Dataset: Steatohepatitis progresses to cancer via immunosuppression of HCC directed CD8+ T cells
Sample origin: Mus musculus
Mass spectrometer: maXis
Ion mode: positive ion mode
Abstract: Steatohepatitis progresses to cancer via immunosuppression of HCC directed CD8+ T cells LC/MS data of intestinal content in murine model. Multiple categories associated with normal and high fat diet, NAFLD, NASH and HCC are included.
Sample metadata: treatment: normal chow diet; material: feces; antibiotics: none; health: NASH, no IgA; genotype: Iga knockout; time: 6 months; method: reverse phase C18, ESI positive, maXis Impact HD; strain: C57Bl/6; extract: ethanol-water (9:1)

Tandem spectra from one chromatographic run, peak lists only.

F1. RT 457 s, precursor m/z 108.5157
**Large, >25%** 77.997, 87.005, 89.947, 90.901, 96.007, 98.015

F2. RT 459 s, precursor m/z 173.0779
**Large, >25%** 150.016, 173.077
**Small, <25%** 131.932, 133.924, 148.974, 149.011, 149.957, 151.938, 151.977, 155.978, 169.948

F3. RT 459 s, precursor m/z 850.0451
**Large, >25%** 807.998, 809.008
**Small, <25%** 148.974, 151.006, 161.034, 175.031, 187.076, 192.002, 200.065, 204.084, 226.920, 276.885, 285.250, 288.209, 300.260, 307.989, 348.960, 422.046, 431.953, 433.148, 441.999, 450.873, 547.214, 563.983, 611.033, 675.975, 678.657, 739.736, 747.288, 796.964, 827.054, 839.970, 843.551, 844.872, 848.545, 850.039

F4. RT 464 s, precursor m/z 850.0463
**Large, >25%** 807.993, 809.004, 850.052
**Small, <25%** 86.092, 120.079, 144.068, 186.071, 194.013, 230.061, 234.958, 243.938, 258.122, 299.258, 300.099, 319.934, 336.121, 340.924, 379.295, 403.922, 427.753, 448.020, 460.359, 580.287, 587.139, 609.286, 645.032, 653.215, 661.127, 675.983, 683.122, 694.005, 705.045, 748.284, 748.757, 751.529, 801.201

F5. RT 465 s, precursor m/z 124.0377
**Large, >25%** 124.039
**Small, <25%** 80.046, 84.957, 114.928, 116.967

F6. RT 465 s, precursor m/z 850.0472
**Large, >25%** 808.001
**Small, <25%** 91.051, 136.118, 145.049, 175.990, 249.094, 265.992, 299.918, 301.192, 355.224, 429.970, 436.838, 523.910, 537.431, 575.047, 579.989, 587.694, 621.055, 630.862, 647.809, 675.974, 694.014, 695.998, 744.307, 757.872, 765.156, 783.940, 788.903, 801.528, 809.008, 810.028, 845.247, 845.844, 847.754, 847.844, 850.043

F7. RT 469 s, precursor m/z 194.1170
**Large, >25%** 135.041, 194.115
**Small, <25%** 87.040, 89.058, 97.984, 98.973, 107.958, 127.061, 136.049, 151.954, 159.988, 164.983, 167.024, 168.927, 169.963, 171.959, 191.068

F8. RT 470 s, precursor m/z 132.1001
**Large, >25%** 86.094, 132.100
**Small, <25%** 87.096, 88.012, 90.898, 99.015, 107.022, 113.959, 121.032, 121.962, 126.931, 126.997

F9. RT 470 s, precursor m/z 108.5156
**Large, >25%** 87.003, 96.007
**Small, <25%** 98.942

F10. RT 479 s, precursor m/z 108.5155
**Large, >25%** 87.002, 96.007
**Small, <25%** 77.996, 80.035, 88.952, 89.000, 95.009, 99.939, 102.022, 104.022

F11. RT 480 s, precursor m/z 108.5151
**Large, >25%** 87.002, 96.007
**Small, <25%** 77.995, 90.947, 90.989, 94.021, 98.950, 99.947

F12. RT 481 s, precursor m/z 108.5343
**Large, >25%** 81.070, 87.001, 96.007, 97.007, 98.014, 105.014
**Small, <25%** 79.002, 95.014, 99.947

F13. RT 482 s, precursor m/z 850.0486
**Large, >25%** 808.002, 850.043
**Small, <25%** 127.059, 131.004, 147.012, 154.970, 172.007, 175.989, 247.005, 285.244, 292.292, 299.263, 309.206, 418.034, 436.171, 436.385, 488.295, 499.396, 523.467, 530.989, 596.082, 607.045, 662.969, 675.941, 675.985, 702.528, 760.549, 768.737, 790.462, 790.743, 807.738, 808.987, 809.017, 811.001, 811.879, 830.456

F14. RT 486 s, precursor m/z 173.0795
**Large, >25%** 149.939, 173.077
**Small, <25%** 84.958, 104.009, 109.954, 110.030, 121.966, 122.018, 131.857, 131.929, 132.002, 132.156, 133.928, 150.013, 151.940, 167.975, 168.974

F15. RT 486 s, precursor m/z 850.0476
**Large, >25%** 807.997
**Small, <25%** 86.083, 160.080, 186.083, 214.118, 221.102, 222.935, 264.271, 277.935, 342.982, 393.838, 443.063, 461.020, 506.466, 523.165, 523.961, 540.776, 547.206, 588.975, 617.206, 662.409, 672.401, 684.761, 722.298, 734.432, 734.990, 740.044, 741.948, 748.890, 749.423, 782.930, 807.480, 807.913, 809.002, 847.586, 850.051

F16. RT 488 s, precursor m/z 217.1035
**Large, >25%** 217.106
**Small, <25%** 80.947, 133.925, 133.962, 134.885, 148.928, 149.007, 149.111, 151.937, 151.976, 157.959, 174.890, 174.953, 175.092, 181.923, 192.961, 192.994, 194.987, 195.016, 201.015

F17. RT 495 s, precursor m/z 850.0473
**Large, >25%** 808.001, 850.051
**Small, <25%** 153.001, 173.094, 227.050, 246.981, 276.855, 293.021, 319.932, 329.972, 338.918, 369.081, 388.882, 399.276, 439.042, 439.991, 449.961, 455.186, 460.262, 523.947, 524.245, 560.151, 584.975, 600.867, 604.653, 624.657, 655.956, 664.325, 671.372, 678.304, 707.836, 774.608, 789.673, 800.793, 808.999, 810.017

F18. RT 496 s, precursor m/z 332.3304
**Large, >25%** 85.099, 91.055, 182.897, 191.017, 211.004, 211.944, 220.002, 220.914, 228.915, 232.122, 238.973, 240.273, 241.270, 248.857, 263.000, 265.065, 278.976, 283.074, 296.881, 310.049, 317.926, 325.694

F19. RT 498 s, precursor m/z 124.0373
**Large, >25%** 124.038
**Small, <25%** 80.041, 88.018, 90.948, 110.878, 113.961, 114.931, 115.963

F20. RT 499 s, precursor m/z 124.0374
**Large, >25%** 124.037
**Small, <25%** 79.016, 100.022, 113.965, 114.018

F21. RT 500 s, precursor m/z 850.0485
**Large, >25%** 808.010, 850.054
**Small, <25%** 120.081, 184.057, 184.075, 200.081, 216.960, 219.118, 248.152, 287.030, 294.996, 299.270, 380.260, 437.995, 491.522, 521.958, 524.966, 527.897, 528.186, 533.344, 609.259, 633.178, 640.728, 645.897, 655.976, 671.387, 675.969, 676.971, 696.007, 712.252, 718.834, 743.894, 749.731, 762.240, 799.809, 808.983

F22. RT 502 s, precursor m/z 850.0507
**Large, >25%** 808.002, 809.010, 850.052
**Small, <25%** 198.121, 221.025, 236.855, 241.097, 248.919, 299.266, 326.962, 377.160, 389.870, 395.742, 411.941, 440.455, 494.738, 502.207, 522.989, 529.801, 537.700, 539.947, 542.234, 555.035, 577.123, 675.972, 690.539, 693.689, 698.884, 720.506, 753.316, 756.849, 767.419, 772.233, 810.020, 810.468, 847.632

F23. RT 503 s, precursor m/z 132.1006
**Large, >25%** 86.094, 132.099
**Small, <25%** 87.099, 109.015, 111.013, 113.954, 119.029, 121.962, 127.971

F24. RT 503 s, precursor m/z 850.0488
**Large, >25%** 808.003
**Small, <25%** 116.915, 135.080, 219.110, 230.896, 244.924, 257.938, 259.000, 263.132, 276.185, 299.124, 319.929, 335.870, 344.130, 360.897, 400.056, 439.875, 443.052, 451.952, 494.098, 534.335, 564.926, 567.109, 620.374, 624.882, 625.820, 627.990, 650.759, 675.972, 697.359, 741.407, 761.404, 767.204, 787.972, 809.000, 810.001

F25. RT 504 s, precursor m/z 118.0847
**Large, >25%** 118.083
**Small, <25%** 98.019, 101.058, 107.018

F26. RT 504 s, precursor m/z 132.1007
**Large, >25%** 86.093, 132.099
**Small, <25%** 87.098, 103.948, 113.959, 120.013, 121.965, 123.962

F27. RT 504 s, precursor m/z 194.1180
**Large, >25%** 194.120
**Small, <25%** 97.029, 100.991, 111.089, 131.000, 135.048, 136.043, 136.075, 146.974, 149.010, 151.949, 155.971, 164.979

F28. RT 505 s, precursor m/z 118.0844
**Large, >25%** 118.085
**Small, <25%** 76.931, 100.956, 107.020

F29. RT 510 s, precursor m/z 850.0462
**Large, >25%** 807.995, 850.039
**Small, <25%** 86.091, 104.103, 138.060, 186.081, 201.131, 217.128, 225.213, 257.248, 348.967, 352.226, 466.204, 497.219, 519.104, 522.220, 524.159, 543.958, 561.995, 634.906, 662.626, 675.986, 676.981, 686.846, 694.690, 715.197, 732.704, 745.754, 782.132, 790.137, 800.917, 808.197, 809.032, 812.483, 833.502, 848.092

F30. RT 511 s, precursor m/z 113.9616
**Large, >25%** 90.945, 111.019, 113.961
**Small, <25%** 77.003, 83.058, 88.947, 91.000, 99.003, 100.941, 104.007

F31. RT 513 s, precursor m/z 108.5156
**Large, >25%** 87.002, 96.007
**Small, <25%** 95.011, 105.013

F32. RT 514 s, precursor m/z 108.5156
**Large, >25%** 87.003, 96.007
**Small, <25%** 77.992, 80.934, 90.900, 90.948, 95.030, 98.863, 99.943, 104.037

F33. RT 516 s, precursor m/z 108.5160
**Large, >25%** 86.004, 87.002, 96.009
**Small, <25%** 95.010

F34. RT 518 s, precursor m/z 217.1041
**Large, >25%** 217.106
**Small, <25%** 144.067, 149.015, 151.940, 177.008

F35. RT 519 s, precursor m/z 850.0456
**Large, >25%** 675.974, 807.998, 850.050
**Small, <25%** 109.097, 217.137, 234.015, 269.042, 278.006, 299.924, 312.260, 319.945, 321.113, 366.938, 374.965, 394.152, 402.651, 404.168, 431.949, 456.956, 466.015, 512.468, 528.845, 535.215, 561.984, 612.342, 685.109, 692.423, 693.984, 737.347, 755.222, 800.828, 809.023, 827.551, 846.068, 846.708, 847.756

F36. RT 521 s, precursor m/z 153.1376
**Large, >25%** 153.139
**Small, <25%** 111.954, 125.962, 128.940

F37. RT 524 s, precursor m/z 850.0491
**Large, >25%** 807.998, 850.047
**Small, <25%** 111.082, 115.083, 156.006, 185.076, 242.146, 245.937, 273.034, 283.242, 299.255, 300.266, 313.934, 338.411, 351.943, 365.896, 430.015, 439.678, 454.126, 485.581, 564.982, 570.289, 582.290, 605.120, 693.433, 760.819, 763.780, 796.480, 808.994, 810.012, 830.957, 839.343, 845.741, 846.182, 846.568, 846.642

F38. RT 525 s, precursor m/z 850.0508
**Large, >25%** 807.998, 850.045
**Small, <25%** 136.079, 176.074, 179.093, 207.184, 211.123, 233.980, 274.973, 290.008, 299.258, 299.933, 426.865, 427.291, 429.949, 431.939, 451.951, 473.396, 541.834, 555.269, 564.282, 596.120, 609.425, 618.880, 631.811, 642.327, 675.976, 775.479, 777.438, 803.480, 808.994, 810.023, 820.753, 823.036, 829.025, 847.482

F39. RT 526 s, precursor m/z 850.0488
**Large, >25%** 808.001
**Small, <25%** 138.054, 184.064, 184.969, 195.005, 228.175, 272.987, 285.263, 308.987, 317.928, 332.060, 339.128, 344.941, 369.275, 404.898, 430.378, 483.235, 501.654, 503.173, 513.109, 523.887, 561.162, 563.968, 586.369, 590.367, 645.385, 648.560, 666.160, 675.990, 708.782, 732.380, 744.908, 807.927, 808.997, 846.549, 850.047

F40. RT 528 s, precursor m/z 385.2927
**Large, >25%** 385.293
**Small, <25%** 116.069, 140.993, 153.061, 162.979, 177.160, 188.215, 201.014, 223.063, 225.105, 228.869, 242.011, 246.031, 257.940, 266.968, 292.026, 292.297, 300.947, 302.926, 305.950, 311.182, 323.216, 324.320, 328.956, 329.135, 339.894, 341.990, 347.145, 352.729, 357.928, 360.265, 370.324, 383.207, 383.269
